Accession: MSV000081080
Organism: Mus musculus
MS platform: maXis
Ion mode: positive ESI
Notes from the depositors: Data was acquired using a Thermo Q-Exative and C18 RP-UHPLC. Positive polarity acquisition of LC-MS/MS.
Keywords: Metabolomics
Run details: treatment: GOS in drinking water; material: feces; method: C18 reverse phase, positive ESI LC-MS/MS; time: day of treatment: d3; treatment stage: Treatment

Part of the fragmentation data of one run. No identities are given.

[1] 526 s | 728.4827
(99.0804) 3; (108.0895) 3; (157.1247) 3; (177.1150) 3
(233.1747) 4; (393.2105) 2; (447.2601) 5; (673.4495) 3
(699.4793) 10; (699.9778) 3; (703.4595) 3; (703.7955) 3
(704.4487) 3; (728.4825) 100

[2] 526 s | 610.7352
(99.0791) 10; (117.0889) 11; (157.1235) 8; (175.1345) 11
(197.1167) 8; (447.2939) 12; (505.3366) 9; (545.3623) 8
(563.3416) 9; (607.3882) 12; (608.0507) 10; (608.7062) 14
(609.0474) 13; (610.7317) 100

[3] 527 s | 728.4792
(117.0562) 3; (117.0916) 6; (303.1839) 2; (389.2147) 2
(419.2666) 2; (447.2946) 3; (505.3016) 2; (621.3762) 2
(673.7931) 2; (692.4777) 2; (699.4777) 4; (699.5600) 2
(699.9845) 4; (728.4811) 100

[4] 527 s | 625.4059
(269.9359) 3; (351.9603) 3; (393.9702) 8; (413.9851) 6
(455.9860) 4; (475.9985) 3; (477.9886) 7; (540.0056) 17
(541.0056) 5; (558.0175) 5; (622.0310) 100; (623.0345) 41
(623.3781) 6; (625.4080) 25

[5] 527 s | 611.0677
(87.0449) 10; (89.0590) 8; (115.0759) 12; (184.8854) 7
(313.1990) 8; (382.2225) 8; (389.2509) 7; (391.1863) 6
(437.2371) 7; (447.2872) 7; (451.2474) 7; (608.3185) 6
(608.4052) 12; (611.0692) 100

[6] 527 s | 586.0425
(87.0459) 14; (103.0822) 14; (286.1539) 11; (377.1816) 11
(389.3327) 13; (407.2242) 19; (447.2941) 28; (476.2839) 21
(535.3361) 15; (551.3035) 13; (562.6967) 30; (563.3716) 12
(584.0264) 12; (586.0406) 100

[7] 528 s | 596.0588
(117.0911) 8; (186.1211) 8; (331.2151) 13; (389.2516) 9
(393.2125) 11; (407.2187) 7; (447.2887) 8; (505.3404) 7
(506.3588) 7; (563.3737) 8; (563.8689) 7; (593.3834) 6
(593.7102) 19; (596.0571) 100

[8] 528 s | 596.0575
(115.0762) 13; (117.0922) 9; (133.0866) 10; (177.1135) 9
(389.2534) 14; (447.2943) 20; (454.2683) 9; (549.3763) 9
(576.6884) 8; (593.3568) 13; (593.6988) 12; (594.0389) 11
(594.3920) 8; (596.0562) 100

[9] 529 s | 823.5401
(97.0649) 2; (117.0887) 4; (163.1008) 4; (215.1502) 4
(215.1735) 3; (235.7954) 2; (261.9125) 2; (300.1003) 2
(375.0196) 2; (437.7128) 2; (447.2982) 3; (679.4520) 2
(799.6901) 2; (823.5386) 100

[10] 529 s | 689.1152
(157.1302) 6; (313.1976) 6; (349.1850) 6; (359.1191) 5
(396.2356) 6; (586.3604) 6; (629.4147) 12; (629.7589) 17
(634.0942) 6; (634.4309) 5; (653.4085) 5; (685.4262) 6
(686.4334) 6; (689.1130) 100

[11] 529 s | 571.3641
(90.9762) 21; (102.0914) 21; (108.0870) 23; (157.1261) 24
(280.8982) 19; (300.8839) 23; (313.2037) 23; (371.2451) 25
(389.2433) 27; (402.2565) 20; (505.3272) 40; (568.5633) 21
(569.5690) 20; (571.3619) 100

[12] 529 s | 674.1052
(133.0847) 7; (184.8943) 6; (418.2450) 8; (463.2827) 9
(614.7639) 16; (615.4073) 6; (619.4115) 7; (641.4471) 8
(670.4539) 33; (670.9540) 62; (671.0576) 8; (671.4557) 25
(671.9642) 8; (674.1063) 100

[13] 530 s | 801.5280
(99.0787) 3; (117.0927) 3; (157.1078) 2; (205.1118) 2
(215.1428) 2; (233.1732) 2; (371.2423) 2; (419.2239) 4
(593.3522) 3; (651.3831) 2; (772.5319) 3; (773.0275) 3
(781.8391) 2; (801.5272) 100

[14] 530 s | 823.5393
(117.0901) 3; (118.0919) 2; (175.1311) 3; (233.1750) 3
(291.2119) 3; (303.1503) 2; (371.2471) 2; (410.2577) 2
(463.2523) 2; (744.4766) 3; (766.7991) 2; (781.5009) 3
(794.5298) 5; (823.5394) 100

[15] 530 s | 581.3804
(90.9781) 9; (163.0955) 8; (175.1488) 12; (177.1116) 9
(331.2083) 9; (353.1650) 9; (363.1987) 9; (389.2464) 14
(391.2326) 8; (465.2551) 8; (490.8086) 8; (578.6945) 10
(579.3485) 18; (581.3805) 100

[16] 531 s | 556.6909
(160.1185) 20; (177.1196) 21; (186.1288) 20; (193.0123) 26
(277.1059) 20; (277.9901) 21; (301.2151) 20; (389.2543) 23
(403.2498) 21; (461.2874) 20; (505.3381) 28; (508.6595) 25
(537.6802) 20; (556.6917) 100

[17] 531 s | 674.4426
(157.1152) 7; (316.1823) 7; (447.2895) 6; (614.7391) 10
(615.0768) 6; (615.4256) 6; (619.4066) 9; (641.4272) 6
(670.9625) 15; (671.4598) 16; (671.9562) 9; (671.9679) 6
(672.0923) 9; (674.4381) 100

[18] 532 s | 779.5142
(108.0857) 2; (115.0776) 2; (117.0892) 2; (157.1241) 3
(161.0834) 2; (175.1328) 2; (607.3528) 2; (722.1434) 2
(723.1483) 2; (750.5024) 2; (751.0038) 2; (751.5153) 2
(776.8345) 2; (779.5126) 100

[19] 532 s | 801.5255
(108.0891) 2; (117.0894) 2; (197.1243) 2; (215.1660) 2
(233.1729) 2; (313.1978) 2; (344.2262) 2; (389.2562) 2
(447.2939) 2; (535.3073) 2; (772.5286) 3; (773.0225) 2
(799.4908) 2; (801.5251) 100

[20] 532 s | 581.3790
(101.0614) 5; (117.0931) 8; (133.0866) 10; (301.2084) 6
(319.1690) 6; (389.2494) 5; (447.2928) 10; (448.2853) 6
(505.3372) 6; (511.3395) 6; (513.2335) 5; (579.3578) 15
(579.4626) 6; (581.3779) 100

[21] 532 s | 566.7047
(117.0679) 10; (117.0927) 10; (158.9640) 38; (277.1753) 10
(284.1713) 10; (294.9462) 14; (374.7244) 9; (389.2471) 20
(447.2918) 10; (461.7913) 18; (542.6377) 10; (551.3372) 11
(552.3266) 9; (566.7068) 100

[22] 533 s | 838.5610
(87.0452) 4; (108.0847) 3; (115.0773) 4; (117.0905) 4
(117.1067) 3; (175.1332) 3; (176.1367) 2; (180.1058) 4
(389.2552) 3; (496.8253) 3; (667.4355) 3; (783.5023) 3
(834.3662) 2; (838.5599) 100

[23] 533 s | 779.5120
(117.0916) 1; (175.1319) 2; (313.2025) 1; (375.1998) 3
(433.2450) 2; (447.2898) 2; (505.3437) 1; (608.3558) 1
(665.4083) 1; (722.8132) 2; (750.5142) 2; (751.5294) 2
(753.1526) 2; (779.5118) 100

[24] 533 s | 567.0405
(115.0739) 10; (117.0909) 10; (119.0421) 10; (157.1165) 10
(158.9651) 23; (294.9544) 12; (311.2911) 12; (363.1934) 12
(371.2418) 10; (373.8840) 10; (432.2632) 13; (482.8298) 10
(563.3817) 14; (567.0392) 100

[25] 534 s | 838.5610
(108.0821) 2; (117.0908) 3; (157.1234) 2; (158.0748) 2
(175.1322) 3; (327.2278) 2; (331.2027) 3; (551.3393) 2
(612.3972) 2; (667.4210) 3; (783.5085) 2; (787.0192) 3
(798.1602) 2; (838.5631) 100

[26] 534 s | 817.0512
(97.0627) 3; (117.0891) 5; (175.1348) 4; (233.1709) 3
(505.3319) 3; (564.3690) 4; (681.4271) 2; (767.8384) 5
(779.5284) 3; (792.8243) 3; (810.4358) 3; (815.2286) 3
(815.5149) 5; (817.0513) 100

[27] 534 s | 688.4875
(117.0905) 95; (175.1322) 27; (313.1983) 44; (331.2101) 52
(371.2462) 27; (389.2510) 100; (447.2910) 88; (448.2974) 31
(505.3316) 69; (506.3355) 25; (563.3767) 46; (564.3772) 37
(621.4150) 56; (679.4529) 53

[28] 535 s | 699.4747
(117.0890) 2; (343.2195) 1; (371.2415) 1; (387.2343) 1
(389.2498) 1; (390.2511) 1; (429.2886) 1; (505.3337) 1
(563.3745) 1; (563.4162) 1; (621.4156) 1; (674.1054) 1
(674.4382) 1; (699.4755) 100

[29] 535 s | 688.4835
(117.0934) 27; (175.1346) 37; (186.1211) 24; (233.1743) 34
(313.1979) 47; (389.2497) 100; (390.2552) 25; (447.2911) 74
(448.2981) 39; (505.3341) 57; (563.3759) 46; (621.4141) 64
(679.4603) 53; (680.4648) 34

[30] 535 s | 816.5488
(87.0617) 2; (99.0845) 3; (108.0861) 3; (115.0738) 2
(175.1325) 2; (216.1334) 2; (334.1924) 3; (389.2533) 3
(391.2230) 2; (623.3923) 3; (797.5090) 3; (809.1422) 3
(814.7910) 2; (816.5493) 100

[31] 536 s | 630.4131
(133.0888) 5; (175.1351) 6; (184.8895) 7; (255.1579) 5
(308.9384) 5; (447.2995) 5; (563.3307) 5; (563.3754) 7
(605.3767) 5; (609.3769) 5; (625.3821) 5; (627.7189) 14
(628.4058) 9; (630.4116) 100

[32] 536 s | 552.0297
(117.0914) 25; (125.0970) 17; (175.1312) 28; (186.1231) 20
(240.9202) 21; (323.1909) 16; (342.2332) 18; (344.1815) 18
(371.2396) 16; (387.2315) 19; (491.1823) 18; (505.3305) 15
(549.3491) 17; (552.0291) 100

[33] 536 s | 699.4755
(117.0907) 1; (133.0856) 1; (175.1303) 1; (186.1230) 1
(313.2029) 1; (389.2440) 2; (405.2426) 1; (445.2867) 1
(447.2922) 2; (551.3488) 1; (621.4155) 2; (679.1180) 1
(679.4545) 1; (699.4755) 100

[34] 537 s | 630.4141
(117.0897) 14; (144.0741) 9; (387.2275) 6; (389.2438) 8
(407.2284) 10; (433.2809) 6; (447.2989) 8; (491.3173) 7
(534.3267) 6; (553.3248) 6; (605.7193) 7; (628.3922) 12
(628.6467) 12; (630.4089) 100

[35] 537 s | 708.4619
(115.0765) 7; (117.0918) 5; (371.2476) 5; (375.2184) 5
(483.3143) 5; (505.3334) 9; (607.4088) 6; (648.7603) 8
(653.4332) 9; (670.4547) 10; (670.9498) 7; (706.4671) 15
(706.5631) 5; (708.4584) 100

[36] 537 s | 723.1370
(97.0646) 6; (133.0874) 12; (177.1130) 7; (243.1562) 6
(451.2484) 7; (513.3268) 6; (592.3837) 6; (629.4173) 7
(637.5329) 6; (663.4424) 10; (664.0907) 10; (669.3881) 7
(721.4837) 55; (723.1345) 100

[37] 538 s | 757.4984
(108.0836) 3; (115.0740) 3; (117.0911) 3; (157.1211) 3
(175.1341) 3; (331.1710) 3; (331.2127) 3; (389.2149) 3
(389.2462) 3; (447.2614) 3; (505.3329) 4; (697.8067) 5
(755.4623) 4; (757.4986) 100

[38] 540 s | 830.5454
(137.0775) 3; (233.1749) 4; (331.2025) 4; (380.2363) 3
(389.2536) 3; (447.2964) 3; (477.2601) 2; (535.3103) 4
(767.4772) 4; (775.8466) 2; (786.5096) 3; (801.5285) 2
(823.0280) 3; (830.5441) 100

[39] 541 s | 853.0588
(89.0597) 4; (117.0921) 5; (186.1299) 4; (311.8593) 3
(347.2084) 4; (410.1401) 3; (802.7881) 3; (811.5098) 5
(823.5621) 6; (824.0541) 7; (824.5857) 4; (849.8940) 3
(851.5470) 3; (853.0613) 100

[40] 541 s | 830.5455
(99.0811) 3; (115.0765) 2; (157.1221) 2; (186.1239) 2
(233.1708) 2; (361.1871) 2; (447.2910) 2; (505.3392) 3
(651.3824) 2; (770.8583) 2; (802.0689) 4; (803.0587) 2
(825.5183) 2; (830.5452) 100

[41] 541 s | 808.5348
(108.0854) 3; (157.1240) 2; (175.1330) 5; (186.1241) 3
(331.2070) 2; (387.2276) 2; (445.2877) 2; (723.4472) 3
(723.4789) 3; (738.4992) 2; (779.5297) 3; (804.4059) 2
(805.2067) 2; (808.5326) 100

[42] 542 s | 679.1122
(115.0746) 6; (117.0898) 6; (133.0867) 5; (151.0853) 6
(175.1301) 5; (411.7482) 5; (447.3017) 5; (461.2867) 5
(520.7953) 5; (584.3120) 5; (619.4077) 8; (676.1816) 5
(676.4351) 8; (679.1099) 100

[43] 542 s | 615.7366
(103.0371) 11; (175.1365) 12; (299.1463) 10; (329.2433) 43
(330.2421) 11; (447.3004) 10; (453.2567) 13; (461.2739) 10
(476.3182) 12; (477.2567) 10; (563.3692) 10; (610.7800) 10
(612.4532) 11; (615.7324) 100

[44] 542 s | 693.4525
(131.0716) 8; (157.1029) 7; (157.1238) 9; (397.2250) 7
(418.2480) 7; (447.2922) 8; (477.3082) 6; (634.0818) 11
(634.4153) 7; (660.7703) 7; (679.7922) 6; (683.4357) 9
(691.4656) 7; (693.4511) 100

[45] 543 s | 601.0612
(175.1338) 8; (177.1167) 7; (315.1858) 8; (321.2399) 9
(363.2002) 7; (367.2254) 8; (425.2641) 7; (475.8137) 7
(479.2729) 9; (505.3508) 7; (537.3154) 8; (598.1898) 7
(599.3936) 9; (601.0618) 100

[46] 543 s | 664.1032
(233.1762) 8; (331.2124) 5; (345.2021) 5; (377.2187) 5
(389.2424) 5; (417.2829) 5; (432.2701) 5; (447.2957) 9
(510.3199) 6; (556.3249) 5; (662.0809) 5; (662.4108) 5
(662.4525) 7; (664.0991) 100

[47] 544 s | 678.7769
(115.0738) 5; (117.0908) 7; (346.1776) 6; (361.2150) 7
(431.2822) 7; (433.2356) 6; (463.2858) 5; (561.3514) 7
(563.3714) 5; (661.4144) 5; (665.4586) 6; (676.0807) 5
(676.4241) 6; (678.7743) 100

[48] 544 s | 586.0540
(89.0607) 7; (117.0896) 7; (118.0896) 7; (175.1349) 8
(313.1994) 9; (371.2541) 7; (389.2479) 12; (403.2367) 14
(421.2412) 11; (422.2500) 8; (432.7696) 9; (547.5801) 7
(584.3685) 7; (586.0525) 100

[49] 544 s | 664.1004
(99.0786) 4; (102.0670) 4; (117.0899) 4; (166.0882) 4
(175.1285) 4; (347.2110) 4; (389.2471) 5; (420.2220) 3
(435.2560) 5; (451.2076) 3; (461.7891) 4; (643.3738) 4
(661.7518) 4; (664.1027) 100

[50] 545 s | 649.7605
(133.0828) 5; (184.8894) 5; (305.1587) 5; (363.1979) 6
(381.2215) 5; (389.7297) 5; (405.2516) 5; (446.2624) 5
(459.2975) 5; (479.2731) 5; (521.3259) 5; (646.7288) 6
(647.0596) 8; (649.7588) 100

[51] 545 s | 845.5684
(99.0776) 2; (103.0394) 3; (133.0842) 3; (134.0892) 3
(157.1198) 3; (175.1319) 4; (244.1616) 2; (391.2264) 2
(433.2787) 2; (505.3311) 4; (565.3496) 2; (621.4248) 3
(681.4374) 3; (845.5695) 100

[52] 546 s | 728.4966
(117.0910) 1; (157.1211) 1; (186.1217) 1; (206.1392) 1
(215.1540) 1; (389.2467) 2; (447.2917) 2; (448.2988) 1
(505.3312) 2; (563.3804) 1; (621.4166) 2; (673.1251) 1
(679.4662) 1; (728.4965) 100

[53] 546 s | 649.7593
(117.0893) 8; (381.2345) 4; (389.2470) 3; (407.2129) 5
(437.2321) 7; (447.2922) 5; (449.2813) 3; (463.2273) 3
(468.3040) 4; (505.8052) 4; (646.7321) 4; (647.0729) 4
(647.4227) 5; (649.7571) 100

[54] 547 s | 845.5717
(133.0865) 3; (157.1217) 3; (177.1133) 3; (233.1769) 2
(244.1668) 2; (275.1433) 3; (389.2490) 4; (412.2365) 3
(567.3301) 3; (621.4185) 2; (681.4431) 2; (840.6649) 3
(841.9058) 3; (845.5692) 100

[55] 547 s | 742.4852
(99.0785) 4; (117.0903) 3; (175.1334) 5; (315.1823) 4
(469.8009) 3; (483.3014) 3; (534.3256) 4; (683.1201) 3
(683.4487) 5; (687.8074) 3; (725.4622) 4; (739.8019) 5
(740.4893) 3; (742.4821) 100

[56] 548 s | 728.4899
(115.0750) 1; (117.0908) 2; (133.0846) 1; (313.1971) 1
(331.2080) 2; (447.2888) 1; (505.3298) 3; (563.3682) 1
(621.4200) 1; (622.4077) 1; (668.4482) 1; (668.7761) 1
(726.7836) 1; (728.4902) 100

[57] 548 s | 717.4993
(115.0743) 24; (117.0897) 100; (157.0997) 24; (175.1311) 38
(233.1722) 30; (331.2048) 33; (389.2480) 66; (447.2866) 96
(448.2893) 21; (505.3295) 63; (563.3677) 52; (621.4106) 41
(679.4564) 41; (680.4594) 22

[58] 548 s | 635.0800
(87.0419) 4; (99.0792) 5; (117.0899) 9; (131.0668) 5
(133.0828) 7; (226.9473) 5; (233.1759) 6; (407.2225) 5
(419.2606) 5; (433.2705) 4; (632.1423) 9; (632.3889) 6
(632.4291) 7; (635.0767) 100

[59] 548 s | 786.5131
(117.0883) 3; (157.1147) 2; (175.1350) 2; (331.1988) 2
(477.2989) 2; (505.3311) 3; (563.3801) 2; (709.4633) 2
(727.4649) 2; (727.8261) 2; (728.4637) 2; (757.5072) 3
(759.0199) 3; (786.5153) 100

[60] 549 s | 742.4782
(117.0925) 6; (389.2505) 5; (447.2887) 6; (485.2927) 5
(503.3515) 5; (505.3257) 8; (551.3365) 5; (581.3417) 5
(682.7752) 10; (683.4544) 6; (683.7852) 6; (698.1030) 6
(740.4443) 5; (742.4770) 100

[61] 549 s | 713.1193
(108.0827) 3; (115.0738) 3; (117.0893) 3; (133.0823) 3
(144.0757) 4; (175.1260) 3; (437.2269) 4; (447.2788) 4
(454.7779) 3; (563.3608) 4; (653.4163) 4; (653.7603) 5
(711.4222) 5; (713.1179) 100

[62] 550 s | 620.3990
(125.9882) 12; (287.9424) 13; (351.9562) 11; (393.9627) 28
(413.9662) 26; (415.9642) 17; (455.9795) 17; (457.9740) 11
(475.9850) 25; (477.9781) 36; (539.9956) 82; (540.9964) 12
(558.0037) 30; (620.3957) 100

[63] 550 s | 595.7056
(366.2246) 8; (375.1885) 6; (380.2342) 7; (386.1999) 5
(405.1956) 5; (419.2546) 8; (445.2735) 7; (447.2875) 8
(448.2817) 7; (505.3227) 8; (522.3192) 6; (576.3675) 10
(592.6822) 8; (595.7041) 100

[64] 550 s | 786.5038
(117.0879) 3; (118.0916) 4; (313.1986) 5; (331.1985) 3
(361.2116) 4; (387.2280) 4; (389.2384) 4; (445.2622) 4
(447.2608) 3; (447.2859) 4; (468.3040) 4; (563.3157) 4
(727.4484) 3; (786.5032) 100

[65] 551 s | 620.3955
(117.0880) 6; (290.9214) 6; (329.9523) 6; (331.9437) 12
(393.9610) 10; (413.9646) 11; (455.9789) 12; (457.9708) 7
(475.9780) 12; (477.9771) 23; (539.9936) 58; (540.9958) 8
(558.0018) 21; (620.3925) 100

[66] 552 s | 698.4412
(99.0796) 2; (115.0719) 2; (117.0891) 4; (157.1201) 2
(177.1074) 2; (353.1888) 2; (447.2840) 2; (454.2661) 2
(499.3041) 2; (549.3418) 2; (639.0652) 2; (695.4166) 2
(695.7460) 3; (698.4411) 100

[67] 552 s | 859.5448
(117.0870) 3; (177.1086) 2; (201.1284) 2; (505.3186) 4
(709.4261) 3; (791.8458) 2; (806.1626) 3; (823.5309) 3
(825.0743) 2; (831.5534) 3; (854.0402) 2; (856.8287) 3
(856.8701) 2; (859.5460) 100

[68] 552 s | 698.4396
(133.0849) 3; (175.1237) 3; (177.1071) 3; (349.1736) 3
(440.2509) 3; (462.7590) 3; (549.3173) 3; (586.3495) 3
(619.3721) 3; (637.3981) 3; (643.3997) 3; (695.4050) 4
(696.4269) 3; (698.4390) 100

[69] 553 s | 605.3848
(115.0716) 4; (117.0882) 8; (157.1191) 5; (177.1086) 5
(363.1822) 5; (389.2402) 7; (391.2201) 4; (432.2599) 9
(435.2375) 7; (447.2811) 5; (449.2628) 5; (479.2704) 5
(595.3568) 4; (605.3837) 100

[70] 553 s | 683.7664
(133.0852) 6; (175.1316) 3; (389.2349) 3; (402.2438) 3
(403.2267) 3; (435.2465) 2; (447.2663) 4; (447.7597) 2
(475.2849) 3; (628.7388) 3; (680.4500) 3; (680.7523) 4
(681.4171) 3; (683.7640) 100

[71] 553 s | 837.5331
(108.0843) 2; (117.0870) 2; (157.0998) 2; (375.1917) 3
(429.2735) 2; (433.2241) 2; (447.2804) 3; (621.3961) 2
(791.1605) 2; (791.4968) 2; (801.5199) 2; (808.5138) 2
(835.5093) 2; (837.5324) 100

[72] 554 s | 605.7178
(117.0905) 3; (131.0621) 3; (175.1275) 3; (375.2216) 3
(389.2413) 3; (421.2247) 3; (432.2586) 3; (499.3362) 3
(519.3221) 3; (548.3398) 3; (563.3574) 7; (601.3510) 3
(603.4039) 4; (605.7185) 100

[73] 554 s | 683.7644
(166.0869) 3; (233.1684) 3; (316.1772) 2; (375.2168) 2
(388.7395) 2; (393.2068) 2; (403.2417) 2; (447.2755) 5
(541.3255) 2; (629.0828) 2; (663.3932) 2; (680.7335) 3
(681.7540) 4; (683.7637) 100

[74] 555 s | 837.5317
(117.0865) 3; (447.2797) 5; (496.3203) 4; (505.3263) 3
(525.8519) 3; (583.8883) 3; (758.4802) 3; (781.4678) 3
(790.8466) 3; (791.8191) 3; (808.5372) 4; (809.0410) 4
(834.1770) 4; (837.5349) 100

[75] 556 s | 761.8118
(697.4065) 3; (728.4915) 4; (728.9843) 3; (757.4987) 14
(757.9993) 100; (758.2142) 3; (758.5016) 95; (758.6581) 4
(759.0027) 50; (759.0773) 3; (759.1384) 3; (759.5048) 14
(760.0043) 3; (761.8117) 98

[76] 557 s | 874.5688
(87.0386) 2; (117.0870) 3; (233.1703) 2; (448.2767) 3
(449.2591) 4; (505.3237) 2; (563.3583) 2; (565.3400) 2
(681.4373) 2; (811.5222) 2; (820.1935) 3; (855.5484) 2
(872.3467) 2; (874.5674) 100

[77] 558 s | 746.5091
(117.0881) 74; (175.1295) 60; (233.1691) 53; (313.1933) 33
(331.1976) 49; (389.2401) 100; (447.2827) 100; (448.2881) 34
(505.3214) 82; (563.3593) 64; (564.3640) 40; (621.4033) 63
(679.4448) 65; (737.4785) 68

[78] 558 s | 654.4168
(157.1190) 4; (177.1084) 4; (357.7138) 3; (388.2347) 4
(393.2027) 5; (417.2444) 3; (482.2975) 3; (490.3144) 3
(541.3208) 3; (542.3098) 3; (621.4054) 3; (651.7280) 4
(652.0656) 4; (654.4167) 100

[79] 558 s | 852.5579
(117.0875) 3; (389.2397) 3; (447.2827) 2; (505.3252) 2
(521.3326) 2; (522.3282) 2; (579.3613) 2; (621.4009) 2
(695.4500) 2; (753.4775) 2; (808.1561) 2; (849.0164) 2
(849.5298) 2; (852.5580) 100

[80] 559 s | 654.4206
(115.0739) 3; (117.0885) 2; (144.0760) 2; (375.2367) 2
(389.2356) 3; (393.1982) 3; (445.2640) 3; (447.2800) 4
(505.3186) 3; (563.3589) 3; (568.3182) 3; (651.7294) 2
(652.3954) 3; (654.4179) 100

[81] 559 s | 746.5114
(117.0892) 97; (175.1280) 57; (186.1209) 37; (233.1695) 50
(331.2031) 39; (371.2336) 47; (389.2424) 77; (447.2833) 100
(505.3237) 59; (563.3650) 80; (621.4059) 63; (622.4105) 33
(679.4475) 45; (737.4850) 36

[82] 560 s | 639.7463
(108.0848) 3; (115.0738) 3; (117.0888) 5; (175.1316) 4
(349.1788) 3; (387.2274) 4; (389.2473) 4; (417.2503) 3
(523.3017) 3; (624.8856) 3; (637.0504) 5; (637.3929) 4
(637.7159) 3; (639.7424) 100

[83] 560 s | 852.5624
(115.0725) 3; (117.0885) 4; (233.1702) 2; (331.2021) 3
(347.1999) 3; (447.2852) 3; (563.3693) 2; (639.4000) 2
(679.4365) 2; (695.4399) 4; (723.4525) 2; (753.4812) 3
(849.5258) 3; (852.5629) 100

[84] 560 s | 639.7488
(89.0612) 2; (117.0908) 4; (157.1205) 2; (175.1286) 3
(388.2321) 2; (438.2838) 2; (447.2813) 2; (465.2629) 2
(525.3163) 2; (635.3927) 2; (637.0561) 3; (637.1596) 2
(637.9014) 2; (639.7458) 100

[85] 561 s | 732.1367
(117.0911) 3; (133.0854) 3; (144.0765) 3; (373.2265) 3
(389.2262) 3; (418.2591) 3; (639.3793) 4; (678.0931) 3
(683.7762) 3; (684.1182) 3; (697.4062) 3; (728.4764) 4
(729.7920) 4; (732.1338) 100

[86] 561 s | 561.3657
(93.0648) 5; (100.0830) 5; (101.0779) 7; (233.1675) 8
(300.1642) 6; (372.2352) 5; (389.2473) 9; (402.2378) 8
(419.2557) 8; (428.2249) 6; (470.7943) 7; (513.7936) 5
(536.6767) 5; (561.3636) 100

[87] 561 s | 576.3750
(161.0784) 10; (175.1268) 10; (317.1537) 10; (331.1961) 11
(373.2206) 11; (387.8914) 9; (389.2429) 12; (400.7560) 10
(438.7817) 9; (447.2863) 24; (449.3021) 9; (489.8126) 11
(505.3152) 11; (576.3738) 100

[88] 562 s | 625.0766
(331.9505) 5; (393.9670) 7; (395.9616) 4; (413.9720) 5
(455.9871) 4; (475.9878) 5; (477.9850) 5; (540.0010) 19
(558.0092) 6; (622.0218) 100; (622.3969) 4; (623.0239) 31
(623.3725) 4; (625.0738) 81

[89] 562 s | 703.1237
(99.0762) 2; (133.0841) 2; (177.1091) 3; (418.2551) 2
(435.2548) 2; (461.2871) 3; (490.3076) 2; (637.3957) 2
(639.3881) 2; (648.1230) 3; (700.0989) 6; (700.4318) 6
(701.4295) 3; (703.1220) 100

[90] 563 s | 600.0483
(89.0593) 12; (117.0881) 11; (205.1454) 10; (255.1529) 11
(303.1360) 11; (338.6938) 11; (389.2411) 10; (395.2397) 14
(429.2781) 9; (431.7758) 12; (481.2515) 9; (490.3061) 14
(567.3387) 10; (600.0504) 100

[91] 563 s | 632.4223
(89.0586) 47; (117.0897) 67; (363.1908) 50; (367.2119) 79
(389.2436) 72; (396.2325) 63; (425.2559) 100; (429.2724) 51
(447.2885) 68; (490.3071) 50; (505.3304) 60; (629.7275) 70
(630.0632) 59; (630.4094) 60
